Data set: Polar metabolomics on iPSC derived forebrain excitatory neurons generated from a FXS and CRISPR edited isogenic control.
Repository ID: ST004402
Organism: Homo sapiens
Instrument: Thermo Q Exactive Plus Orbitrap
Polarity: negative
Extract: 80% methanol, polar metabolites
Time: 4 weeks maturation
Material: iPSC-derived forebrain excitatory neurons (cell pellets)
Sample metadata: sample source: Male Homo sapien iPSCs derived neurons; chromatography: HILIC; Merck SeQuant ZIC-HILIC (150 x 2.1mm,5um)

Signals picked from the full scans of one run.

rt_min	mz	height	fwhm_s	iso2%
3.68	151.014	4.9e4	22	-
3.68	216.052	4.6e4	9	-
3.68	245.079	4.2e4	4	-
3.68	125.054	3.7e4	7	-
3.70	138.030	2.0e5	152	-
3.70	144.019	9.8e4	129	-
3.70	119.035	9.0e4	38	-
3.70	187.098	8.1e4	28	-
3.70	134.054	7.8e4	94	-
3.70	190.061	7.5e4	120	-
3.70	215.068	7.3e4	28	-
3.70	217.084	7.1e4	7	-
3.70	131.060	7.0e4	6	-
3.70	124.014	6.5e4	16	-
3.70	141.030	5.9e4	16	-
3.70	176.065	5.8e4	15	-
3.70	76.987	5.3e4	25	-
3.70	149.071	5.3e4	20	-
3.70	168.041	5.1e4	12	-
3.70	174.030	5.1e4	38	-
3.70	99.055	5.0e4	22	-
3.70	186.067	5.0e4	23	-
3.70	92.013	4.8e4	12	-
3.70	124.039	4.8e4	23	-
3.70	103.029	4.7e4	13	-
3.70	127.014	4.3e4	15	-
3.70	204.052	4.2e4	12	-
3.70	214.092	3.8e4	13	-
3.70	262.085	3.3e4	4	-
3.73	117.020	1.8e5	9	-
3.73	174.041	7.9e4	153	-
3.73	100.003	7.1e4	110	-
3.73	109.003	6.6e4	15	-
3.73	139.061	6.2e4	12	-
3.73	96.044	5.8e4	58	-
3.73	188.082	5.3e4	17	-
3.73	192.088	4.8e4	6	-
3.73	160.087	4.8e4	13	-
3.73	163.070	4.3e4	6	-
3.73	203.076	4.3e4	9	-
